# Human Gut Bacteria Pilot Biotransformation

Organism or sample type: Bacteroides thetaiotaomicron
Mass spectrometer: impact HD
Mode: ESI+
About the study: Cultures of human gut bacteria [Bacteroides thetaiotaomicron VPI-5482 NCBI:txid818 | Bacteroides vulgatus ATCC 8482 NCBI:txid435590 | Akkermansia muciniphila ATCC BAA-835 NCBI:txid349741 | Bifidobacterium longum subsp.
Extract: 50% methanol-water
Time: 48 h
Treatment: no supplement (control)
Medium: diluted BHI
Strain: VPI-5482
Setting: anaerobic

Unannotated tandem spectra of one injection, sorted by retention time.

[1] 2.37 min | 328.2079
70.0106 , 9.52; 71.0155 , 2.45; 72.0269 , 25.27; 83.9945 , 2.18; 84.0296 , 4.95; 86.0470 , 70.12; 87.0483 , 2.40; 91.0065 , 2.04; 98.9284 , 2.45; 110.0279 , 5.57; 116.0280 , 100.00; 117.0328 , 5.47; 120.0375 , 2.45; 126.0139 , 3.29; 129.0621 , 4.32; 149.0272 , 4.00; 151.0520 , 2.04; 156.0473 , 2.43; 185.1348 , 51.22; 186.1376 , 2.45; 191.9407 , 2.18; 192.9333 , 2.13; 210.9448 , 5.83; 213.1331 , 5.30; 229.1299 , 11.82

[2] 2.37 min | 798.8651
84.9785 , 8.09; 126.9982 , 10.99; 143.0810 , 36.43; 145.0124 , 15.01; 163.0240 , 7.27; 171.0418 , 14.07; 171.0806 , 12.04; 188.0717 , 14.83; 244.1065 , 7.45; 254.0928 , 7.45; 272.1048 , 74.37; 341.1758 , 9.25; 414.2261 , 9.37; 442.2236 , 27.76; 445.2325 , 10.24; 454.2227 , 7.27; 507.2286 , 9.25; 511.2466 , 9.31; 542.7449 , 16.00; 543.2471 , 8.44; 551.7535 , 100.00; 552.2539 , 54.15; 552.7545 , 21.52; 560.2647 , 8.32; 627.8048 , 6.57; 632.7846 , 32.86; 633.2822 , 26.59; 633.7806 , 20.01; 658.2701 , 7.15; 713.8088 , 19.31; 714.3109 , 19.08; 714.8075 , 15.36; 717.8416 , 12.56; 718.3395 , 17.86; 796.3747 , 10.88; 798.8636 , 19.73

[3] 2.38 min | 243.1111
83.9942 , 59.81; 84.0311 , 9.99; 86.0467 , 25.76; 87.0495 , 2.95; 98.9291 , 100.00; 99.9330 , 3.00; 101.9077 , 3.60; 102.9226 , 5.73; 104.9883 , 3.52; 110.0275 , 3.12; 116.9427 , 40.65; 118.9485 , 3.69; 120.0381 , 9.20; 120.9346 , 3.60; 132.0622 , 9.47; 134.9579 , 24.01; 138.9526 , 2.91; 139.9632 , 9.12; 140.9755 , 3.82; 152.9708 , 15.06; 156.9912 , 9.03; 157.9792 , 7.73; 167.9484 , 4.13; 175.9847 , 3.39; 182.0605 , 2.91; 182.9733 , 10.47; 183.9754 , 3.95; 185.9607 , 6.12; 197.0926 , 3.21; 200.9903 , 15.67; 218.9633 , 4.30

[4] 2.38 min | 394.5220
70.0109 , 41.28; 83.9941 , 13.61; 84.0310 , 20.10; 86.0460 , 11.44; 102.0094 , 9.65; 110.0267 , 54.30; 120.0391 , 22.51; 129.0632 , 22.69; 130.0104 , 15.30; 136.0389 , 11.82; 148.0238 , 20.10; 149.0238 , 14.93; 155.0553 , 5.98; 156.0427 , 6.40; 167.0513 , 7.01; 178.1015 , 6.97; 185.0615 , 7.48; 199.0412 , 7.58; 217.0935 , 14.60; 223.1305 , 33.06; 226.0931 , 7.48; 235.0677 , 6.87; 244.0693 , 6.07; 244.1057 , 11.87; 245.0908 , 100.00; 246.0943 , 10.08; 249.1396 , 6.31; 251.1296 , 21.28; 266.1028 , 15.77; 274.9552 , 10.55; 292.9685 , 12.10; 309.1476 , 9.09; 318.6584 , 6.31; 361.1876 , 10.50; 368.1913 , 7.53; 379.1951 , 9.84

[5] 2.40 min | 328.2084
69.0153 , 4.21; 70.0104 , 15.55; 71.0141 , 3.29; 72.0276 , 25.39; 74.0075 , 4.24; 84.0295 , 3.84; 86.0110 , 3.63; 86.0471 , 59.72; 101.0242 , 3.26; 104.9892 , 4.35; 110.0277 , 12.23; 116.0275 , 100.00; 117.0329 , 5.09; 118.0345 , 3.67; 120.0386 , 8.15; 127.0506 , 3.06; 129.0619 , 10.25; 136.0355 , 3.67; 138.0236 , 3.29; 141.0628 , 3.40; 147.0761 , 4.82; 149.0246 , 9.23; 166.0654 , 3.23; 183.1206 , 3.63; 185.1349 , 39.45; 186.1414 , 4.79; 192.9318 , 3.16; 193.0690 , 3.60; 210.9432 , 5.57; 211.0792 , 5.50; 213.1334 , 5.47; 229.1287 , 9.64; 244.1437 , 7.03; 268.1200 , 6.82; 294.1536 , 3.12; 296.1079 , 3.09

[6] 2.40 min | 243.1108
70.0085 , 9.69; 83.9952 , 23.36; 86.0460 , 24.50; 98.9291 , 100.00; 100.9623 , 6.92; 110.0249 , 7.34; 116.9431 , 49.49; 118.0228 , 8.79; 119.9826 , 4.88; 130.0254 , 18.18; 132.0619 , 7.10; 134.9574 , 34.08; 144.0445 , 19.63; 146.0226 , 5.60; 152.9716 , 22.09; 156.0455 , 13.43; 156.9929 , 10.72; 157.0542 , 27.51; 158.9650 , 8.25; 167.0391 , 30.40; 167.9507 , 5.36; 168.0477 , 31.79; 170.0626 , 17.40; 171.0708 , 33.72; 172.0807 , 66.36; 176.9765 , 5.00; 180.9982 , 4.82; 182.0654 , 55.57; 182.9751 , 17.22; 183.0705 , 5.24; 185.9633 , 33.06; 188.0410 , 4.57; 200.9536 , 11.08; 200.9882 , 27.22; 201.9948 , 4.94; 228.0771 , 13.24

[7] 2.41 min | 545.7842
70.0116 , 20.70; 86.0114 , 13.71; 86.0472 , 10.14; 102.0094 , 7.71; 127.0468 , 41.48; 129.0623 , 11.63; 147.0398 , 11.63; 155.0457 , 84.42; 156.0508 , 7.57; 171.0441 , 11.13; 172.0739 , 8.28; 175.0858 , 10.06; 185.0600 , 9.35; 187.0779 , 9.42; 189.0557 , 10.14; 203.0745 , 100.00; 204.0795 , 11.07; 213.0960 , 8.56; 216.1004 , 8.71; 217.0523 , 10.78; 228.0843 , 9.06; 229.1277 , 9.42; 242.0923 , 20.48; 244.1066 , 18.05; 245.0945 , 7.71; 260.1027 , 91.99; 261.1073 , 13.06; 310.1498 , 7.92; 311.1678 , 8.78; 366.6813 , 17.99; 368.1873 , 9.78; 402.2195 , 10.49; 435.7331 , 10.57; 463.2478 , 7.78; 511.2710 , 14.06; 545.7842 , 22.69

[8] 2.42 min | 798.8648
150.0536 , 8.30; 181.1082 , 9.40; 189.0592 , 8.42; 216.1138 , 10.38; 244.1058 , 100.00; 245.0965 , 9.89; 272.1025 , 11.35; 299.1882 , 9.28; 332.1315 , 30.76; 354.1229 , 13.55; 415.1408 , 8.06; 428.1980 , 15.26; 436.1318 , 10.62; 445.2346 , 8.30; 453.1973 , 10.99; 454.2301 , 9.03; 476.1503 , 9.89; 504.2375 , 40.77; 505.2425 , 11.11; 551.7563 , 17.21; 552.2500 , 13.55; 559.3173 , 44.31; 587.2969 , 10.01; 588.2505 , 10.13; 603.3058 , 9.40; 632.7883 , 8.18; 633.2901 , 13.06; 654.8382 , 9.52; 655.3422 , 8.06; 741.3782 , 10.86; 744.3353 , 8.42; 753.2514 , 11.96; 796.3954 , 22.46

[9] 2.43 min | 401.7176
70.0110 , 25.49; 83.9949 , 4.97; 84.0302 , 34.81; 101.0616 , 4.82; 129.0621 , 30.86; 130.0098 , 27.39; 136.0374 , 38.35; 143.0806 , 4.62; 147.0396 , 58.15; 155.0823 , 7.04; 181.1028 , 22.03; 182.0985 , 12.98; 183.0809 , 9.54; 183.1185 , 16.13; 197.0992 , 8.21; 200.1120 , 9.47; 219.1237 , 7.32; 227.0787 , 26.17; 233.1048 , 27.34; 234.1084 , 4.84; 244.1065 , 100.00; 245.1101 , 12.60; 247.1206 , 10.71; 261.1028 , 16.98; 264.1519 , 4.82; 269.1805 , 4.63; 271.1912 , 6.88; 280.1461 , 4.59; 281.1791 , 26.93; 282.1662 , 9.33; 297.1752 , 5.48; 299.1915 , 52.69; 300.1920 , 10.42; 368.2537 , 5.29; 396.2503 , 16.09; 397.2517 , 5.58

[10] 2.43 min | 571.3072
70.0106 , 7.41; 86.0463 , 4.60; 120.0392 , 2.01; 127.0476 , 3.29; 129.0612 , 2.53; 133.0217 , 6.79; 143.0437 , 2.49; 155.0445 , 3.93; 171.0436 , 2.21; 197.1003 , 6.22; 203.0756 , 2.72; 213.0612 , 11.13; 215.1128 , 48.39; 216.1181 , 4.04; 217.1051 , 2.49; 225.0977 , 2.13; 230.0887 , 100.00; 231.0934 , 9.97; 232.0936 , 2.09; 243.1116 , 20.86; 244.1123 , 3.94; 329.1714 , 5.34; 330.1694 , 2.02; 342.1864 , 2.32

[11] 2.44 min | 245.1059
83.0111 , 5.11; 83.9949 , 7.05; 84.0305 , 9.48; 86.0460 , 14.03; 98.9309 , 5.73; 110.0265 , 4.12; 116.9419 , 4.08; 117.0159 , 5.98; 120.0383 , 6.48; 130.0243 , 18.52; 131.0348 , 10.31; 132.0396 , 6.51; 138.9786 , 3.92; 143.0353 , 8.91; 144.0459 , 5.48; 146.0231 , 9.16; 156.0461 , 10.97; 157.0537 , 41.89; 158.0603 , 8.00; 167.0405 , 47.71; 167.9492 , 7.26; 168.0476 , 42.60; 168.8822 , 4.37; 169.0607 , 7.30; 170.0635 , 29.98; 171.0703 , 32.86; 172.0794 , 67.63; 173.0828 , 8.17; 182.0655 , 100.00; 183.0698 , 13.40; 185.9633 , 6.97; 200.9513 , 3.71; 200.9858 , 10.39; 210.0670 , 6.97; 228.0762 , 15.14; 229.0819 , 3.96

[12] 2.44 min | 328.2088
70.0111 , 38.79; 72.0269 , 25.39; 83.9937 , 20.84; 84.0295 , 7.45; 86.0471 , 50.29; 110.0274 , 27.78; 116.0278 , 100.00; 117.0291 , 7.17; 120.0391 , 9.41; 125.0675 , 6.01; 129.0623 , 39.65; 136.0407 , 15.42; 143.0470 , 7.89; 147.0749 , 10.13; 148.9385 , 8.03; 149.0235 , 19.18; 150.9343 , 7.31; 156.0408 , 7.24; 159.0583 , 6.59; 166.0279 , 13.82; 166.0625 , 5.93; 183.1187 , 18.46; 185.1344 , 41.60; 186.0920 , 7.53; 191.9444 , 9.48; 192.0887 , 6.29; 192.9315 , 15.99; 197.1008 , 10.78; 210.9455 , 19.90; 211.0807 , 11.22; 213.1349 , 8.25; 215.1129 , 20.34; 229.1311 , 20.69; 230.1365 , 6.87; 239.0807 , 8.18; 244.1442 , 17.50

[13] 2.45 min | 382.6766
70.0109 , 21.69; 83.9956 , 8.07; 84.0313 , 7.14; 86.0472 , 8.37; 102.0088 , 15.09; 110.0278 , 6.71; 114.9987 , 6.65; 115.0420 , 4.15; 120.0391 , 9.23; 127.0470 , 6.35; 128.0304 , 4.22; 129.0626 , 21.40; 130.0460 , 6.28; 130.0668 , 4.95; 147.0764 , 28.83; 155.0477 , 8.70; 167.0483 , 47.51; 168.0519 , 7.54; 178.0185 , 19.51; 179.0202 , 5.78; 181.0687 , 8.04; 185.0610 , 17.44; 195.0491 , 25.29; 196.0311 , 21.56; 213.0630 , 7.67; 217.1079 , 23.95; 226.0981 , 4.62; 226.1302 , 16.28; 244.1432 , 100.00; 245.1080 , 10.24; 245.1457 , 20.73; 259.0535 , 7.37; 264.1114 , 11.79; 277.0675 , 5.71; 286.1552 , 5.18; 328.1462 , 5.78

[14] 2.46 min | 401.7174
70.0111 , 26.29; 83.9948 , 11.07; 84.0307 , 37.60; 86.0465 , 9.44; 101.0230 , 5.88; 101.0618 , 6.48; 110.0275 , 6.74; 115.0444 , 10.27; 129.0616 , 36.33; 130.0101 , 20.94; 136.0370 , 54.54; 143.0829 , 5.88; 147.0387 , 47.78; 169.1003 , 7.11; 181.1033 , 25.29; 182.1006 , 12.46; 183.0853 , 6.85; 183.1174 , 10.33; 187.1136 , 6.65; 197.0998 , 5.91; 200.1122 , 8.74; 219.1239 , 10.21; 227.0767 , 28.05; 233.1066 , 26.83; 244.1063 , 100.00; 245.1087 , 9.67; 247.1205 , 9.87; 261.1028 , 20.57; 271.1927 , 6.48; 280.1462 , 7.91; 281.1768 , 16.35; 282.1660 , 11.07; 299.1912 , 42.77; 300.1961 , 8.37; 368.2487 , 7.57; 396.2496 , 19.78

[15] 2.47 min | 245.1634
70.0103 , 5.14; 83.9950 , 8.13; 84.0299 , 6.19; 86.0464 , 100.00; 87.0496 , 10.49; 98.9277 , 6.81; 119.0082 , 5.14; 120.9394 , 4.72; 124.0466 , 4.59; 130.0275 , 6.53; 131.0310 , 12.44; 132.0653 , 7.09; 138.9772 , 4.79; 139.9626 , 5.56; 143.0399 , 4.72; 156.9919 , 9.17; 157.0557 , 19.12; 158.0625 , 5.49; 167.0381 , 24.39; 168.0476 , 31.13; 168.8842 , 6.12; 169.0562 , 4.72; 170.0637 , 28.83; 171.0700 , 28.71; 172.0786 , 25.63; 173.0844 , 9.38; 182.0644 , 24.74; 182.9763 , 10.22; 184.0721 , 6.53; 185.9630 , 16.88; 200.9877 , 12.37; 228.0759 , 9.66

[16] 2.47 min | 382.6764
70.0115 , 17.75; 83.9939 , 11.15; 86.0083 , 6.37; 86.0472 , 16.65; 102.0076 , 5.77; 110.0276 , 10.77; 114.9931 , 8.95; 120.0405 , 11.70; 129.0626 , 32.81; 130.0488 , 6.81; 136.0393 , 9.89; 140.0315 , 4.94; 147.0765 , 30.93; 167.0489 , 38.67; 168.0309 , 6.48; 178.0187 , 35.28; 181.0663 , 5.77; 185.0631 , 18.63; 195.0476 , 33.47; 196.0321 , 24.72; 197.0303 , 7.58; 206.0761 , 9.50; 213.0583 , 13.40; 217.1079 , 41.21; 218.1070 , 5.22; 226.1306 , 18.79; 229.1306 , 6.70; 244.1432 , 100.00; 245.1060 , 12.63; 245.1480 , 8.07; 259.0544 , 9.89; 264.1135 , 8.79; 269.1454 , 8.18; 286.1593 , 5.33; 310.1119 , 5.49; 341.1718 , 5.82

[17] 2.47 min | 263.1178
70.0093 , 3.71; 86.0497 , 2.50; 93.0212 , 3.65; 98.9293 , 10.60; 101.9060 , 2.59; 102.9207 , 4.11; 103.0093 , 9.89; 104.0125 , 3.27; 110.0263 , 3.33; 116.0278 , 25.29; 116.9429 , 9.22; 118.9432 , 2.21; 120.0390 , 100.00; 121.0405 , 8.39; 134.9559 , 2.44; 157.9762 , 2.04; 160.0775 , 5.14; 167.9519 , 3.53; 169.0284 , 2.07; 170.0372 , 3.88; 170.0621 , 3.13; 178.9873 , 2.73; 182.9743 , 4.60; 185.9643 , 4.63; 187.0904 , 2.76; 200.9913 , 7.13

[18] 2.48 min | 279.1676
70.0107 , 14.34; 72.0278 , 5.57; 83.9942 , 7.65; 84.0302 , 21.12; 86.0472 , 10.63; 98.9291 , 33.15; 110.0288 , 3.28; 111.0477 , 4.17; 116.0281 , 36.35; 116.9433 , 22.20; 117.0300 , 3.95; 120.0400 , 3.12; 129.0619 , 100.00; 130.0653 , 6.32; 134.9576 , 10.47; 152.9718 , 3.75; 158.9607 , 6.90; 176.9583 , 5.22; 176.9758 , 8.26; 181.1028 , 3.38; 183.1182 , 7.82; 185.0976 , 3.48; 185.1350 , 4.74; 194.9736 , 11.40; 195.0864 , 4.21; 210.1327 , 8.12; 212.1141 , 8.40; 212.9835 , 7.07; 215.9585 , 2.87; 226.1324 , 4.13; 230.1260 , 13.55; 233.1088 , 3.20; 256.1430 , 16.26; 257.1443 , 3.16; 267.1586 , 3.02; 270.1634 , 3.12

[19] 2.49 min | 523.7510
70.0103 , 17.54; 84.0313 , 4.35; 86.0103 , 3.83; 86.0474 , 5.94; 110.0273 , 19.12; 111.0304 , 5.57; 120.0393 , 4.40; 127.0456 , 4.10; 129.0256 , 3.67; 129.0624 , 17.02; 130.0082 , 3.46; 133.0220 , 10.16; 136.0388 , 3.78; 143.0791 , 3.74; 155.0475 , 6.23; 171.0439 , 6.56; 198.0596 , 3.81; 199.0782 , 3.62; 203.0760 , 6.58; 216.0718 , 7.04; 217.0919 , 100.00; 218.0975 , 9.38; 227.0878 , 9.86; 244.0710 , 10.91; 244.1057 , 11.67; 245.1004 , 3.94; 247.1072 , 3.81; 314.1526 , 8.03; 337.0902 , 4.22; 359.1072 , 6.26; 360.1098 , 3.83; 376.1346 , 3.74; 436.1805 , 4.75; 470.1763 , 3.51; 487.2155 , 5.07; 522.2117 , 4.93

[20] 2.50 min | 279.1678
70.0108 , 9.16; 74.0049 , 3.48; 84.0302 , 26.93; 86.0103 , 3.48; 86.0469 , 21.17; 98.9286 , 48.22; 104.9908 , 3.44; 105.0232 , 4.78; 107.9994 , 3.62; 110.0258 , 4.74; 116.0272 , 37.72; 116.9439 , 24.32; 129.0622 , 100.00; 130.0659 , 9.77; 134.9573 , 18.35; 136.0388 , 3.98; 152.1074 , 3.37; 152.9720 , 6.41; 155.0446 , 4.34; 158.9655 , 12.45; 176.9751 , 21.03; 177.0705 , 5.76; 181.1023 , 4.20; 183.1218 , 5.14; 184.1187 , 3.48; 194.9709 , 30.10; 195.0842 , 5.07; 210.1317 , 5.79; 212.1129 , 3.62; 212.9825 , 6.34; 227.1156 , 6.81; 228.1474 , 3.95; 230.1230 , 21.00; 233.1106 , 5.00; 256.1441 , 15.45; 263.1577 , 7.02

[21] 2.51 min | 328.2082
70.0113 , 27.61; 72.0284 , 10.94; 83.9936 , 6.92; 84.0302 , 4.77; 86.0091 , 2.37; 86.0469 , 8.94; 108.0370 , 2.56; 110.0269 , 11.72; 112.0320 , 3.55; 116.0302 , 4.39; 120.0382 , 5.23; 124.0344 , 2.56; 129.0627 , 11.69; 132.0618 , 3.58; 136.0390 , 6.08; 139.0854 , 3.55; 149.0220 , 4.17; 165.0308 , 2.99; 166.9490 , 4.21; 169.1001 , 7.14; 173.0607 , 3.71; 175.0828 , 2.46; 183.1179 , 9.47; 185.1360 , 6.60; 192.0493 , 2.68; 192.9314 , 3.05; 197.1017 , 4.64; 201.0774 , 2.49; 210.9445 , 6.70; 211.0763 , 2.90; 211.1275 , 2.56; 229.1308 , 100.00; 230.1333 , 16.30; 239.0838 , 3.55; 244.1453 , 5.76; 296.1151 , 3.65

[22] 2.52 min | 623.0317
331.9383 , 9.26; 351.9468 , 6.35; 353.9439 , 4.05; 393.9599 , 13.48; 413.9671 , 10.89; 415.9627 , 9.88; 455.9805 , 12.65; 457.9736 , 4.21; 475.9878 , 15.57; 477.9832 , 31.02; 478.9823 , 3.63; 540.0024 , 75.98; 541.0048 , 6.76; 558.0149 , 29.47; 559.0184 , 4.08; 623.0320 , 100.00

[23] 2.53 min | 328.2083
70.0109 , 62.45; 72.0275 , 13.96; 83.9954 , 7.38; 84.0311 , 8.59; 86.0468 , 9.89; 98.0118 , 3.27; 104.9872 , 3.40; 110.0258 , 9.56; 116.0281 , 9.69; 120.0390 , 10.69; 125.0303 , 4.03; 129.0624 , 11.66; 130.0278 , 5.07; 136.0389 , 4.61; 149.0227 , 7.97; 156.0421 , 3.56; 169.0999 , 26.46; 170.1056 , 3.52; 175.0879 , 3.86; 176.0913 , 3.27; 182.0849 , 3.35; 183.0842 , 4.86; 183.1196 , 8.09; 185.1348 , 5.24; 192.9337 , 3.86; 194.0914 , 3.35; 197.0989 , 11.70; 204.0551 , 6.16; 210.9476 , 12.29; 229.1310 , 100.00; 230.1302 , 8.84; 231.1462 , 7.76; 241.0510 , 3.52; 244.1480 , 4.28; 267.1225 , 3.73; 268.1161 , 3.35

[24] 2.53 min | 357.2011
70.0117 , 32.93; 83.9944 , 53.71; 84.0306 , 42.21; 86.0467 , 36.35; 101.0251 , 15.81; 102.0104 , 15.53; 115.0441 , 39.55; 120.0385 , 22.71; 129.0629 , 83.30; 130.0106 , 38.16; 130.0655 , 16.86; 148.0247 , 57.47; 156.0428 , 12.82; 171.0443 , 13.31; 181.1023 , 21.17; 183.1192 , 26.54; 195.0815 , 13.72; 197.1020 , 16.09; 198.0962 , 18.80; 201.0961 , 25.63; 210.1333 , 16.02; 226.0931 , 100.00; 227.0952 , 16.50; 228.1474 , 15.25; 239.0823 , 11.07; 243.1117 , 22.56; 274.9521 , 20.96; 292.1126 , 11.35; 292.9674 , 32.59; 302.1114 , 14.42; 317.0657 , 23.33; 325.1187 , 14.14; 334.1291 , 47.49; 335.0775 , 61.33; 339.1900 , 14.70; 342.2361 , 19.78

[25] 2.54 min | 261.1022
70.0101 , 2.77; 86.0105 , 18.73; 91.0065 , 4.92; 98.0040 , 2.81; 98.9289 , 64.65; 99.9322 , 4.09; 103.0090 , 12.02; 105.0242 , 3.37; 107.0021 , 2.18; 114.0118 , 25.10; 115.0121 , 3.61; 116.9432 , 24.17; 120.0389 , 100.00; 121.0423 , 11.80; 126.0018 , 2.35; 130.0254 , 2.15; 131.0085 , 5.86; 134.9580 , 14.79; 136.0372 , 3.05; 151.0161 , 2.47; 152.9710 , 8.36; 156.0473 , 2.52; 157.9966 , 2.37; 158.9611 , 2.66; 169.0283 , 5.33; 170.0364 , 57.71; 170.0635 , 9.26; 171.0404 , 3.73; 176.9773 , 4.25; 182.9770 , 2.74; 185.9604 , 2.81; 187.0926 , 4.03; 194.9899 , 2.57; 200.9890 , 4.68; 233.1057 , 5.36; 261.1034 , 13.07

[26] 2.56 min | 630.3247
70.0113 , 2.44; 120.0390 , 2.70; 129.0625 , 5.39; 130.0103 , 2.05; 147.0398 , 14.22; 222.1000 , 2.34; 227.0780 , 5.16; 240.1112 , 9.38; 244.1064 , 100.00; 245.1089 , 13.79; 337.1740 , 2.39; 359.1963 , 2.71; 369.1808 , 6.45; 387.1921 , 7.93; 391.1866 , 10.64; 392.1918 , 2.20; 456.2539 , 2.48; 484.2508 , 3.47; 630.3251 , 23.66

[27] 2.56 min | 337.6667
70.0110 , 33.57; 72.0278 , 18.79; 83.9950 , 5.35; 84.0313 , 8.37; 86.0470 , 4.09; 110.0291 , 8.34; 116.0280 , 15.55; 120.0402 , 3.73; 129.0643 , 13.82; 130.0103 , 17.55; 136.0368 , 31.52; 137.0397 , 5.21; 143.0804 , 65.38; 144.0813 , 7.68; 147.0399 , 60.06; 169.0765 , 4.50; 171.0804 , 10.10; 179.9322 , 7.76; 181.1038 , 4.03; 182.1039 , 6.01; 183.1182 , 5.05; 197.1010 , 6.14; 197.9479 , 8.06; 227.0785 , 23.45; 233.1047 , 45.14; 234.1039 , 5.38; 244.1061 , 100.00; 245.1091 , 13.90; 261.1040 , 22.05; 264.1489 , 3.70; 268.1469 , 7.16; 274.9602 , 4.91; 281.1787 , 7.24; 282.1644 , 5.29; 292.9667 , 11.08; 299.1910 , 10.10

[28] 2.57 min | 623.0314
331.9389 , 5.60; 351.9465 , 6.26; 353.9420 , 3.80; 393.9610 , 11.27; 413.9673 , 9.36; 415.9628 , 11.05; 455.9790 , 12.76; 457.9761 , 4.30; 475.9874 , 17.16; 477.9821 , 29.53; 478.9828 , 3.76; 540.0029 , 79.22; 541.0095 , 8.50; 558.0141 , 29.28; 559.0171 , 3.81; 623.0318 , 100.00

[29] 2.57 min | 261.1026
86.0121 , 7.90; 91.0040 , 3.12; 98.9286 , 100.00; 100.9265 , 2.78; 101.9039 , 10.30; 109.0315 , 2.14; 110.0277 , 4.02; 114.0125 , 8.94; 116.9437 , 44.09; 120.0393 , 41.06; 121.0410 , 3.65; 134.9577 , 29.57; 136.0354 , 3.10; 139.9661 , 5.29; 147.0764 , 3.33; 152.9709 , 10.39; 156.9922 , 3.53; 158.9600 , 6.40; 167.9507 , 2.34; 169.0332 , 2.43; 170.0359 , 28.76; 176.9755 , 9.58; 199.0296 , 2.11; 200.9506 , 2.14; 200.9910 , 6.05; 201.9852 , 2.49; 233.1019 , 2.46; 261.1042 , 2.11

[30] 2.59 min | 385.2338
70.0107 , 22.01; 86.0470 , 13.57; 110.0275 , 6.03; 127.0462 , 40.04; 128.0485 , 2.87; 143.0818 , 4.01; 155.0462 , 43.43; 156.0506 , 3.29; 169.1009 , 7.28; 171.0813 , 3.47; 215.1129 , 100.00; 216.1163 , 10.80; 255.1132 , 5.15; 266.1047 , 2.88; 272.1409 , 21.11; 273.1432 , 3.41
